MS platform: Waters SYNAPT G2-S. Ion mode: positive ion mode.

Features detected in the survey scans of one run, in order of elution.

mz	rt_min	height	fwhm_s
833.638	2.15	2.0e3	67
684.426	2.20	2.2e3	41
906.682	2.20	1.9e3	35
309.279	2.25	2.1e3	46
784.489	2.25	1.9e3	15
338.231	2.30	2.4e3	104
193.159	2.30	1.8e3	26
548.727	2.40	2.3e3	61
150.027	2.48	2.4e3	55
566.427	2.53	2.2e3	44
513.367	2.53	2.2e3	29
319.226	2.58	2.2e3	17
1156.700	2.58	2.2e3	20
327.079	2.58	2.1e3	21
784.490	2.58	2.0e3	21
169.117	2.58	2.0e3	41
581.895	2.63	2.2e3	38
344.227	2.79	2.2e3	41
125.071	2.84	2.3e3	38
503.310	2.89	2.7e3	44
328.175	3.02	2.2e3	23
906.697	3.07	2.5e3	15
640.400	3.07	1.9e3	29
437.206	3.12	2.2e3	15
489.314	3.22	2.3e3	70
469.355	3.27	2.1e3	41
661.958	3.32	2.3e3	12
319.226	3.45	2.8e3	29
503.328	3.45	2.7e3	152
555.355	3.45	2.5e3	20
533.717	3.50	4.0e3	302
647.934	3.55	5.3e3	239
385.179	3.55	2.8e3	46
302.247	3.55	2.6e3	38
788.609	3.60	6.2e3	186
836.087	3.60	5.6e3	174
691.960	3.60	5.4e3	180
757.998	3.60	3.5e3	58
563.068	3.60	3.2e3	76
513.367	3.60	3.1e3	72
338.231	3.60	2.7e3	58
1008.740	3.65	6.3e3	168
1096.793	3.65	5.8e3	191
603.908	3.65	4.4e3	191
504.873	3.65	3.6e3	203
504.365	3.65	3.6e3	177
833.638	3.65	3.4e3	105
570.913	3.65	3.0e3	40
821.573	3.65	2.9e3	32
482.860	3.65	2.9e3	200
628.498	3.65	2.7e3	40
526.431	3.65	2.6e3	55
566.426	3.65	2.4e3	44
548.393	3.70	4.6e3	142
670.448	3.70	4.6e3	191
700.556	3.70	4.0e3	285
714.473	3.70	3.8e3	235
572.932	3.70	3.5e3	136
469.356	3.70	3.2e3	52
877.664	3.70	3.2e3	137
1057.703	3.70	3.1e3	84
662.461	3.70	2.8e3	70
705.505	3.70	2.8e3	41
285.295	3.70	2.8e3	81
353.266	3.70	2.7e3	29
683.971	3.70	2.6e3	58
1052.766	3.75	5.9e3	238
778.045	3.75	5.7e3	133
744.582	3.75	5.3e3	226
906.700	3.75	4.3e3	32
529.371	3.75	4.2e3	518
656.529	3.75	3.9e3	215
629.457	3.75	3.9e3	191
736.489	3.75	3.7e3	477
685.565	3.75	3.2e3	113
639.945	3.75	2.8e3	49
474.863	3.80	6.2e3	145
832.635	3.80	6.2e3	215
585.430	3.80	5.7e3	102
606.941	3.80	5.7e3	162
360.324	3.80	5.4e3	130
625.921	3.80	4.8e3	184
526.887	3.80	4.3e3	145
799.557	3.80	4.0e3	530
548.900	3.80	3.5e3	99
672.981	3.80	3.3e3	133
511.328	3.80	3.1e3	341
524.451	3.80	2.8e3	49
400.379	3.80	2.6e3	12
876.661	3.85	6.6e3	197
519.387	3.85	6.3e3	162
669.946	3.85	6.0e3	183
528.405	3.85	5.9e3	136
415.272	3.85	4.6e3	451
1184.846	3.85	4.5e3	257
650.968	3.85	4.1e3	198
452.850	3.85	4.0e3	154
756.534	3.85	3.8e3	145
534.052	3.85	3.7e3	166
965.717	3.85	3.7e3	187
